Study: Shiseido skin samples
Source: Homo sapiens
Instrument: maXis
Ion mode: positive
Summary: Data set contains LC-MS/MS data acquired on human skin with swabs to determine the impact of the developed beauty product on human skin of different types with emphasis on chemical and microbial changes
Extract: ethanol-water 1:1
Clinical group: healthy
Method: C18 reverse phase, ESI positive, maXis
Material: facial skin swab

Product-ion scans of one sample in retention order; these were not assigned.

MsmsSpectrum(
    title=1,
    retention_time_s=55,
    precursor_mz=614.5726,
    mass=[154.0732,547.5338,307.1363,209.0654,189.0422,384.9766,477.3712,525.9726,174.0215,548.5243,303.0999,478.2065,171.0395,193.0569,413.9478,325.1446,390.9644,112.9895,548.1669,297.0668,307.2807,443.0760],
    intensity=[100.00,98.44,66.26,47.17,37.89,30.93,27.59,26.29,25.51,24.23,23.19,23.19,21.91,21.91,21.91,21.66,21.13,20.36,18.55,18.04,17.79,17.79]
)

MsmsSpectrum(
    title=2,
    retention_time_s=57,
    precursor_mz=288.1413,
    mass=[154.0737,288.1447,228.1200,269.1555],
    intensity=[100.00,10.96,6.28,4.12]
)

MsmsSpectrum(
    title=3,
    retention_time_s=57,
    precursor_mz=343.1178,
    mass=[307.1441,227.0286,209.0671,191.0600,229.0302,308.1558,341.2680,173.0452,210.0694,247.9877,207.0569,171.0316,192.0651,154.0768,115.0052,226.0854,322.1420,224.1083,296.1124,115.0376,337.1589,110.0809],
    intensity=[100.00,98.14,63.77,43.46,39.72,37.62,27.10,26.88,23.36,22.90,20.32,20.09,19.63,17.05,16.82,16.36,16.13,15.89,14.49,14.01,14.01,13.09]
)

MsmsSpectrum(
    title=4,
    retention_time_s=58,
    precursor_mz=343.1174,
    mass=[227.0360,307.1416,343.1197,191.0567,245.0447,303.0139,206.0889,209.0718,253.0913,216.1283,209.0208,307.1034,229.0389,305.1289,228.0356,276.0804,252.0959,302.8766,177.1072,296.1261,327.2334,308.1338],
    intensity=[100.00,98.78,95.51,50.93,26.78,21.68,20.04,19.02,17.79,16.77,16.56,15.75,14.93,14.93,13.29,13.29,13.09,13.09,11.25,10.84,10.02,9.41]
)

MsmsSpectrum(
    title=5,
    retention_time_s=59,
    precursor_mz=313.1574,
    mass=[293.1548,235.1079,179.0641,298.1824,195.0844,139.0344,294.1565,183.0844,137.0347,197.0964,197.0358,258.8983,252.1727,236.1133,205.0685,293.1987,216.0397,119.0261,209.1367,240.0379,297.0708,197.0560],
    intensity=[100.00,20.40,16.61,16.26,14.81,12.13,11.19,9.81,9.72,9.72,9.64,9.64,9.47,9.21,9.03,7.57,7.23,6.97,6.54,6.45,6.20,6.11]
)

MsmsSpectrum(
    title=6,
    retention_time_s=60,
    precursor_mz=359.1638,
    mass=[157.0839,241.0563,226.0669,223.0464,289.1488,158.0862,197.0364,100.0302,226.1234,187.1009,243.0284,168.9881,225.0023,223.1056,212.0829,227.0464,270.9754,324.8510,213.0604,245.0503,195.0460,199.1813],
    intensity=[100.00,41.02,25.56,14.84,12.62,11.32,8.49,7.88,7.65,7.42,7.27,7.12,7.12,6.73,6.66,6.27,5.51,5.51,5.43,5.36,5.28,5.20]
)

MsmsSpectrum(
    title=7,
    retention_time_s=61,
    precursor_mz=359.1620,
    mass=[157.0831,241.0576,226.0743,224.9976,199.0419,242.0620,223.0446,289.1373,212.0967,313.0248,195.0518,177.0448,312.1371,300.2762,311.1340,158.0816,224.0506,339.2072],
    intensity=[100.00,39.21,19.54,17.29,16.05,16.05,13.17,10.91,10.80,10.70,9.36,8.23,7.92,7.41,6.69,6.07,5.87,4.11]
)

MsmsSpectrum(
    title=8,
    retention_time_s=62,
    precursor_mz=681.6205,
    mass=[154.0758,547.5283,548.0362,307.1414,556.5222,614.5740,155.0747,132.9149,191.0563,548.1838,474.3748,548.2402,177.0447,267.1081,573.9971,133.0210,548.6721,321.9264],
    intensity=[100.00,39.97,17.46,16.21,13.92,13.27,11.32,6.01,5.66,5.58,5.27,5.14,4.71,4.54,4.36,4.32,4.28,4.15]
)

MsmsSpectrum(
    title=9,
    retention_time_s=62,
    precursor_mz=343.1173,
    mass=[307.1438,227.0360,229.0308,209.0690,210.0305,191.0547,207.1152,206.0685,109.0361,341.2611,211.0900,133.0222,209.0322,343.1224,190.0653,324.9334,308.1488,245.0446,297.1349,228.0365,192.0587,247.0392],
    intensity=[100.00,56.84,28.00,18.88,15.87,14.73,13.79,13.38,12.35,11.41,11.21,11.00,10.17,10.06,9.55,9.34,8.51,8.30,8.30,7.26,7.16,7.06]
)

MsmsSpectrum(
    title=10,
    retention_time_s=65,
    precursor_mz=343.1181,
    mass=[307.1447,209.0718,341.2697,209.0232,341.1737,207.1090,191.0572,188.0883,227.0315,229.0352,101.0584,251.9023,209.0491,255.0787,208.1019,279.0650,296.1247,198.0857,303.2211,192.0585,309.2227,283.1225],
    intensity=[100.00,40.92,33.01,27.51,26.56,22.96,22.49,21.77,20.81,20.57,18.66,16.98,16.50,16.50,16.03,15.55,15.55,14.59,14.36,12.92,12.44,12.20]
)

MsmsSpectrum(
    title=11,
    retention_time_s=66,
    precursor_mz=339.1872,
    mass=[205.0949,188.0692,324.1334,235.2474,274.1765,297.9673,243.0813,237.0633,175.0706,336.9901,337.1039,189.0718],
    intensity=[100.00,53.27,14.84,11.13,11.13,9.94,9.17,8.08,7.97,7.10,7.10,6.66]
)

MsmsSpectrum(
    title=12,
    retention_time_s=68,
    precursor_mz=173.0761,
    mass=[173.0775,154.0523,129.0388,119.0336,162.0146,133.9765,149.0709,156.9754,112.1148,154.0751],
    intensity=[100.00,10.80,10.71,10.50,9.81,9.12,8.23,7.83,1.98,1.88]
)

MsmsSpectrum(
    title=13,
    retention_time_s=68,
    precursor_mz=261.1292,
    mass=[261.1302,219.0537,237.0730,115.0049,129.1027,157.0835,130.0470,259.1515,243.1129,225.0639,158.1195,209.0659,207.0492,219.9141],
    intensity=[100.00,15.91,11.74,8.48,7.67,7.42,7.18,6.45,5.63,5.38,4.81,2.69,1.88,1.88]
)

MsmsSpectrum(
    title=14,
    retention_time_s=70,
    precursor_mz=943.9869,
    mass=[943.9939,614.3783,481.4821,157.0806,539.9307,703.5161,365.9526,901.9980,247.9307,785.7975,672.0197,724.7144,309.9698,891.7913,498.3487,634.6649],
    intensity=[100.00,11.32,10.42,7.25,6.95,6.26,6.06,6.06,4.86,4.86,4.17,2.38,1.79,1.79,1.49,1.29]
)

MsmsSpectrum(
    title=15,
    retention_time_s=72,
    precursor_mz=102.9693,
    mass=[84.9607,102.9712,99.5308,101.2199],
    intensity=[100.00,46.51,40.33,24.37]
)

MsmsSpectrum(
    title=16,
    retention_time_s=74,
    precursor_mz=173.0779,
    mass=[173.0771,154.0776,133.9788,142.9920,154.0592,156.1116,149.9370,114.0461,112.0805,131.9748,156.9563],
    intensity=[100.00,17.15,10.09,8.78,8.53,8.37,6.40,6.07,5.74,4.92,3.45]
)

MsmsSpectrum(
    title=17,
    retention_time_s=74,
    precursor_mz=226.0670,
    mass=[226.0677,217.9876,179.0714,95.0824,139.0366,186.9533,182.0883,197.0750,103.0727,207.9769,96.0797,157.0874,204.9516,184.9687,165.9414,208.0943,100.9228],
    intensity=[100.00,6.01,5.41,5.14,5.09,4.87,4.39,4.39,4.33,4.33,4.06,3.36,2.98,2.60,2.22,1.46,0.97]
)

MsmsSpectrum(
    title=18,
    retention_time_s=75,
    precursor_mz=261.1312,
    mass=[261.1325,132.1045,86.0972,167.0791,219.0574,215.0567,158.0838,198.1085,237.0652,219.0834,207.0552,155.0286,259.1516,160.1042,239.0704,130.0480],
    intensity=[100.00,10.97,7.26,7.18,6.54,6.46,6.29,6.21,5.97,5.89,5.81,5.49,5.08,5.00,4.84,4.44]
)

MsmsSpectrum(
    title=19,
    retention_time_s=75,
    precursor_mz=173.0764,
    mass=[173.0778,102.0217,156.9659,154.0577,128.0183,162.0047,139.1675],
    intensity=[100.00,22.33,19.80,17.09,13.40,4.66,3.88]
)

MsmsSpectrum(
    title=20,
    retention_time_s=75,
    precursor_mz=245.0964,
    mass=[245.0984,203.0703,197.9417,209.1509,228.0384,229.1111,222.9697],
    intensity=[100.00,11.19,7.38,7.15,5.88,5.08,4.84]
)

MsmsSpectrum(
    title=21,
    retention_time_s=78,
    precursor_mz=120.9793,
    mass=[102.9696,84.9597,90.5279,99.5314,108.5364],
    intensity=[100.00,56.35,41.70,25.44,18.02]
)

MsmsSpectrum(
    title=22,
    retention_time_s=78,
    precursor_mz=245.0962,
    mass=[245.0963,164.0728,159.1051,227.1954,224.0192,243.1126,223.0433],
    intensity=[100.00,16.53,12.61,11.49,10.36,8.97,8.26]
)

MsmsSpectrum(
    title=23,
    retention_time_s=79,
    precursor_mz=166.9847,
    mass=[166.9854,89.0613,143.9962,150.0165,133.9794,121.0265,149.0806,116.0773],
    intensity=[100.00,29.32,27.25,22.63,19.86,16.86,13.85,6.01]
)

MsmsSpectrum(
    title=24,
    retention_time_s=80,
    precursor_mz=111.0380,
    mass=[88.0234,99.5321,107.7369,100.0319,97.0291,81.5181],
    intensity=[100.00,47.14,29.74,27.93,24.72,20.59]
)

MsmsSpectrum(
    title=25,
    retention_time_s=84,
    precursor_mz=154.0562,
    mass=[154.0559,105.0367,132.0417,136.0720,136.9561,119.0357,137.0116,129.9747,130.9989],
    intensity=[100.00,19.43,18.46,13.82,12.96,12.60,11.00,9.53,8.92]
)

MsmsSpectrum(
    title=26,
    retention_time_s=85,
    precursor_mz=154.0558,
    mass=[154.0562,125.0000,132.0479,128.0424,136.1036,134.9846,137.0956,98.9731],
    intensity=[100.00,34.57,22.61,18.02,15.26,14.16,13.60,12.68]
)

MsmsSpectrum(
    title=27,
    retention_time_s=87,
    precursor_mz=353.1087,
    mass=[307.1060,308.1082,263.0840,219.0526,237.0657,281.0888,227.0425,189.0480,265.1029,137.0094,184.9669,193.0364,238.0701,315.0091,263.0504,308.9108],
    intensity=[100.00,41.26,31.79,21.61,15.31,9.28,6.77,6.51,6.37,5.89,5.89,5.42,5.42,5.29,5.01,4.06]
)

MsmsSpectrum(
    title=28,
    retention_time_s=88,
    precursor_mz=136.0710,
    mass=[136.0721,113.0389,109.0776,117.0898,118.9464],
    intensity=[100.00,46.80,46.39,27.25,4.68]
)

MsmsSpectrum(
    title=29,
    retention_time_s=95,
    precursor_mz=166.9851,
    mass=[166.9876,84.9594,87.0439,120.9810,125.1075,130.9603,138.9902,126.0108,162.0047],
    intensity=[100.00,32.32,17.19,16.88,14.04,12.94,12.78,11.20,10.25]
)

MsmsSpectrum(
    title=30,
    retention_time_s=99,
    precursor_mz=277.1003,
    mass=[277.1039,252.9534,247.1294,121.1030,214.9070,189.0418,194.9071,248.9353,225.0553,259.1563,91.0402,254.9684,258.9679,239.9292,266.9478,119.0873,237.0569,234.9552,256.1496,212.9212,275.1329,235.9529],
    intensity=[100.00,34.42,15.22,14.79,14.79,12.66,12.38,11.10,10.81,10.81,10.67,10.67,10.53,10.38,9.67,9.39,8.96,8.25,5.98,5.69,5.55,5.40]
)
